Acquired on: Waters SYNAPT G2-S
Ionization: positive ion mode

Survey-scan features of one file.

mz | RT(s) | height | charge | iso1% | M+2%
291.121 | 149 | 2.6e2 | - | - | -
378.175 | 157 | 3.4e2 | - | - | -
171.100 | 162 | 3.2e2 | - | - | -
201.957 | 162 | 3.1e2 | - | - | -
161.133 | 165 | 3.3e2 | - | - | -
371.131 | 165 | 3.0e2 | - | - | -
181.072 | 169 | 2.7e2 | - | - | -
157.101 | 169 | 2.7e2 | - | - | -
219.063 | 173 | 1.8e2 | - | - | -
237.184 | 177 | 3.5e2 | - | - | -
125.082 | 177 | 2.9e2 | - | - | -
181.933 | 182 | 1.9e2 | - | - | -
170.125 | 182 | 1.3e2 | - | - | -
467.154 | 185 | 3.7e2 | - | - | -
349.128 | 185 | 2.3e2 | - | - | -
429.114 | 190 | 3.6e2 | - | - | -
293.137 | 190 | 2.6e2 | - | - | -
150.091 | 193 | 3.4e2 | - | - | -
173.133 | 193 | 3.2e2 | - | - | -
201.128 | 193 | 2.4e2 | - | - | -
249.147 | 193 | 1.9e2 | - | - | -
421.148 | 196 | 3.3e2 | - | - | -
116.071 | 196 | 2.5e2 | - | - | -
191.143 | 196 | 2.2e2 | - | - | -
165.128 | 196 | 1.9e2 | - | - | -
309.128 | 196 | 1.7e2 | - | - | -
130.008 | 196 | 1.6e2 | - | - | -
193.130 | 201 | 2.3e2 | - | - | -
147.117 | 205 | 2.9e2 | - | - | -
211.133 | 205 | 2.6e2 | - | - | -
124.087 | 213 | 3.2e2 | - | - | -
179.064 | 213 | 2.9e2 | - | - | -
140.069 | 213 | 1.9e2 | - | - | -
190.935 | 217 | 2.4e2 | - | - | -
349.034 | 217 | 2.0e2 | - | - | -
471.223 | 217 | 1.8e2 | - | - | -
173.097 | 217 | 1.8e2 | - | - | -
231.101 | 221 | 3.3e2 | - | - | -
112.956 | 221 | 2.3e2 | - | - | -
401.140 | 221 | 2.3e2 | - | - | -
117.960 | 221 | 1.8e2 | - | - | -
281.100 | 224 | 3.0e2 | - | - | -
179.068 | 224 | 2.5e2 | - | - | -
455.188 | 224 | 2.3e2 | - | - | -
116.976 | 224 | 2.0e2 | - | - | -
219.174 | 224 | 2.0e2 | - | - | -
279.121 | 224 | 1.7e2 | - | - | -
103.956 | 229 | 3.2e2 | - | - | -
145.106 | 229 | 2.5e2 | - | - | -
279.090 | 229 | 2.4e2 | - | - | -
226.152 | 229 | 2.4e2 | - | - | -
291.119 | 229 | 2.2e2 | - | - | -
277.142 | 229 | 1.6e2 | - | - | -
157.083 | 229 | 1.5e2 | - | - | -
114.092 | 232 | 2.0e2 | - | - | -
136.931 | 232 | 1.7e2 | - | - | -
101.941 | 237 | 3.7e2 | - | - | -
218.928 | 237 | 2.8e2 | - | - | -
111.969 | 237 | 2.3e2 | - | - | -
169.087 | 237 | 1.6e2 | - | - | -
110.061 | 240 | 2.5e2 | - | - | -
192.948 | 240 | 2.1e2 | - | - | -
237.219 | 240 | 1.7e2 | - | - | -
100.511 | 245 | 2.1e2 | - | - | -
113.940 | 245 | 2.0e2 | - | - | -
179.064 | 249 | 2.7e2 | - | - | -
223.206 | 249 | 2.4e2 | - | - | -
143.997 | 249 | 1.7e2 | - | - | -
158.004 | 249 | 1.6e2 | - | - | -
159.118 | 252 | 2.8e2 | - | - | -
151.922 | 252 | 2.1e2 | - | - | -
102.014 | 257 | 1.8e2 | - | - | -
140.963 | 257 | 1.3e2 | - | - | -
229.154 | 260 | 2.6e2 | - | - | -
189.053 | 265 | 3.2e2 | - | - | -
217.060 | 268 | 3.5e2 | - | - | -
141.955 | 268 | 2.9e2 | - | - | -
136.048 | 268 | 2.8e2 | - | - | -
159.923 | 268 | 2.4e2 | - | - | -
101.992 | 268 | 2.0e2 | - | - | -
218.882 | 273 | 3.2e2 | - | - | -
221.070 | 273 | 2.9e2 | - | - | -
227.081 | 273 | 2.8e2 | - | - | -
187.087 | 273 | 2.7e2 | - | - | -
105.012 | 273 | 2.5e2 | - | - | -
209.146 | 273 | 2.1e2 | - | - | -
453.114 | 273 | 1.9e2 | - | - | -
213.065 | 273 | 1.4e2 | - | - | -
143.930 | 276 | 3.0e2 | - | - | -
116.951 | 276 | 2.4e2 | - | - | -
192.908 | 276 | 2.0e2 | - | - | -
193.045 | 276 | 1.9e2 | - | - | -
183.063 | 276 | 1.7e2 | - | - | -
124.931 | 280 | 3.6e2 | - | - | -
103.934 | 280 | 1.9e2 | - | - | -
165.055 | 285 | 3.3e2 | - | - | -
112.933 | 285 | 2.9e2 | - | - | -
177.016 | 285 | 2.4e2 | - | - | -
100.936 | 285 | 1.9e2 | - | - | -
145.923 | 285 | 1.9e2 | - | - | -
